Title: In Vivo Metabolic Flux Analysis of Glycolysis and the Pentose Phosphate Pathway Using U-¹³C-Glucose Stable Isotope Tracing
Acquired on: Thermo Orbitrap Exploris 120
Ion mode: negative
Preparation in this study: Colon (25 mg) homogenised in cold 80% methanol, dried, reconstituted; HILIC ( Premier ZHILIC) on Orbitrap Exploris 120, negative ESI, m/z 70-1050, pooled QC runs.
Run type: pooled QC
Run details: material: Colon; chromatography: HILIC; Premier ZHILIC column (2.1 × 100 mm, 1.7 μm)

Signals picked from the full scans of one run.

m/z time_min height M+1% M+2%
217.0030 3.90 4.0e5 - -
786.0867 3.90 1.8e6 24 -
376.0713 3.90 1.7e6 - -
288.0135 3.90 1.6e6 - -
908.0707 3.90 1.2e6 27 -
990.0739 3.90 1.1e6 - -
294.0683 3.90 9.5e5 - -
862.0344 3.90 9.5e5 - -
827.0714 3.90 5.6e5 - -
868.0895 3.91 9.2e5 - -
944.0375 3.91 6.9e5 - -
950.0926 3.91 3.6e5 - -
606.9475 3.91 4.5e5 - -
1003.0507 3.91 4.4e5 - -
124.0017 3.91 3.8e5 - -
97.6723 3.92 1.0e6 - -
291.0074 3.92 9.6e5 - -
701.0224 3.92 8.7e5 - -
895.0185 3.92 7.8e5 - -
116.9725 3.92 5.7e5 - -
732.0160 3.92 4.0e5 - -
76.2560 3.92 3.8e5 - -
158.2600 3.92 2.9e5 - -
537.0167 3.92 1.3e6 - -
619.0193 3.92 1.1e6 - -
455.0135 3.92 9.5e5 - -
973.0281 3.92 6.7e5 84 -
280.9786 3.92 5.4e5 - -
552.0499 3.92 4.1e5 - -
783.0259 3.92 4.0e5 - -
88.6722 3.92 3.6e5 - -
88.5607 3.93 1.9e6 - -
1002.5501 3.93 1.5e6 - -
961.5490 3.93 1.4e6 - -
70.4491 3.93 1.1e6 - -
920.0454 3.93 9.2e5 - -
891.0250 3.93 5.1e5 - -
362.9817 3.93 4.9e5 - -
1031.0232 3.93 4.6e5 - -
814.0185 3.93 3.3e5 - -
201.0710 3.93 2.0e6 23 29
1043.5518 3.93 1.3e6 104 -
127.0012 3.93 8.7e5 - -
106.7838 3.93 7.4e5 - -
690.9935 3.93 6.3e5 - -
137.7589 3.93 4.0e5 - -
117.2581 3.93 3.7e5 - -
905.0096 3.93 3.6e5 - -
856.0782 3.94 1.2e6 - -
79.5607 3.94 9.0e5 - -
718.0461 3.94 8.9e5 - -
526.9874 3.94 5.4e5 - -
634.0562 3.94 4.3e5 - -
76.2561 3.94 4.2e5 - -
96.7570 3.94 3.8e5 - -
373.0104 3.94 9.6e5 - -
932.0266 3.94 7.6e5 - -
265.0476 3.94 7.4e5 - -
141.0140 3.95 1.9e6 - -
1014.0294 3.95 8.3e5 - -
606.9557 3.95 5.3e5 - -
209.0043 3.95 3.3e5 - -
920.5473 3.95 1.1e6 - -
986.0113 3.95 6.2e5 - -
977.0210 3.95 5.0e5 - -
387.0105 3.96 1.2e6 - -
813.0155 3.96 9.2e5 - -
938.0814 3.96 5.9e5 - -
857.0824 3.96 3.7e5 - -
1014.5309 3.96 3.6e5 - -
731.0124 3.96 1.7e6 - -
410.9872 3.96 7.8e5 - -
903.5063 3.96 2.5e5 - -
568.0093 3.97 4.8e5 - -
427.0187 3.97 4.6e5 - -
390.0337 3.97 4.3e5 - -
862.0338 3.97 3.1e5 - -
949.0201 3.97 3.0e5 - -
96.7571 3.97 2.7e5 - -
168.9894 3.97 2.7e5 - -
282.0571 3.97 1.8e6 - -
74.0247 3.97 1.7e6 - -
574.9935 3.97 1.1e6 - -
509.0215 3.97 7.2e5 - -
305.0140 3.97 6.9e5 - -
693.0758 3.97 6.5e5 - -
944.0066 3.97 5.6e5 65 -
341.1089 3.97 5.6e5 - -
252.0659 3.97 4.2e5 - -
974.0303 3.97 2.4e5 - -
492.9903 3.98 4.7e5 - -
862.0037 3.98 3.9e5 - -
985.5092 3.98 3.7e5 - -
622.0806 3.98 3.0e5 - -
307.9976 3.98 2.9e5 - -
179.9972 3.98 2.4e5 - -
126.0032 3.98 2.1e5 - -
656.9964 3.98 1.8e6 - -
345.0154 3.98 5.4e5 - -
378.1042 3.98 4.8e5 - -
320.9970 3.98 3.1e5 - -
1020.0843 3.98 3.1e5 - -
263.0124 3.98 2.9e5 - -
690.9938 3.98 2.8e5 - -
626.0435 3.98 2.7e5 - -
1037.9906 3.99 2.5e5 - -
423.1118 3.99 2.4e5 - -
72.0091 3.99 2.1e5 - -
780.0004 4.00 2.3e5 - -
996.9893 4.00 2.2e5 - -
181.0288 4.00 1.1e6 - -
1008.9699 4.00 3.3e5 - -
554.0069 4.00 2.6e5 - -
245.0432 4.00 2.6e5 - -
567.0062 4.00 1.9e6 - -
225.9945 4.00 2.8e5 - -
918.9795 4.00 2.7e5 - -
832.9835 4.00 2.3e5 - -
128.0354 4.00 2.3e5 - -
791.9822 4.00 2.2e5 - -
718.0128 4.00 2.2e5 - -
485.0032 4.01 7.8e5 26 -
402.9999 4.01 5.9e5 12 -
472.0036 4.01 2.6e5 - -
120.0316 4.01 2.5e5 - -
926.9668 4.01 2.2e5 - -
143.9914 4.01 7.2e5 - -
390.0005 4.01 2.6e5 - -
112.0517 4.02 1.0e6 - -
108.0124 4.02 7.8e5 - -
754.9732 4.02 3.8e5 25 -
836.9761 4.02 3.0e5 28 -
179.0561 4.02 1.3e6 - -
190.0155 4.02 9.1e5 - -
119.0170 4.03 8.8e5 - -
518.0278 4.03 7.1e5 - -
600.0311 4.03 6.7e5 - -
764.0369 4.03 3.9e5 23 -
203.0285 4.03 1.3e6 5 -
436.0248 4.03 9.5e5 11 5
354.0217 4.03 8.3e5 13 -
682.0339 4.03 6.1e5 - -
272.0187 4.03 4.6e5 - -
208.1190 4.03 3.3e5 - -
179.0561 4.04 1.8e6 - -
235.9737 4.04 3.5e5 - -
201.0255 4.04 2.9e5 - -
209.1547 4.04 2.9e5 - -
145.9655 4.04 2.7e5 - -
403.0203 4.04 2.1e5 - -
249.0527 4.04 2.0e6 8 6
221.0307 4.04 1.6e6 7 -
546.2530 4.04 5.5e5 20 -
239.0142 4.05 1.5e6 5 10
192.9901 4.05 7.3e5 - -
705.9954 4.05 3.0e5 27 -
450.1287 4.05 2.9e5 - -
787.9984 4.05 2.4e5 - -
298.1296 4.05 2.2e5 17 -
89.0244 4.05 1.5e6 - -
196.9943 4.05 2.9e5 - -
266.0316 4.05 2.1e5 - -
239.0772 4.05 8.1e5 8 -
149.0455 4.05 4.2e5 - -
348.0970 4.05 3.9e5 8 -
174.0408 4.07 5.1e5 9 -
85.0043 4.07 6.3e5 - -
119.9761 4.07 4.7e5 - -
172.9579 4.07 4.0e5 - -
142.9986 4.07 3.6e5 - -
116.9286 4.08 9.0e5 - -
134.0472 4.08 3.1e5 - -
175.0248 4.08 2.3e5 - -
365.1354 4.08 2.4e5 20 -
173.0091 4.09 4.2e5 - -
146.9660 4.09 1.2e6 - -
124.0074 4.09 1.1e6 - -
158.9391 4.09 3.7e5 - -
672.9706 4.09 3.0e5 - -
154.9474 4.10 7.6e5 - -
241.0929 4.10 4.7e5 10 -
378.1042 4.10 4.6e5 18 -
143.9914 4.10 3.7e5 - -
116.9286 4.10 1.5e6 - -
89.0244 4.10 1.4e6 - -
172.9579 4.11 5.7e5 - -
142.0203 4.11 4.2e5 - -
158.9391 4.11 4.3e5 - -
179.0561 4.12 1.7e6 - -
142.9986 4.12 9.5e5 - -
220.0075 4.12 6.8e5 5 -
129.0194 4.12 6.3e5 - -
85.0043 4.12 5.3e5 - -
196.9943 4.12 2.5e5 - -
173.0091 4.13 7.2e5 - -
232.9247 4.13 4.4e5 - -
191.0197 4.13 4.0e5 - -
236.9528 4.13 2.7e5 - -
194.9058 4.14 1.3e6 - -
154.9474 4.14 1.0e6 - -
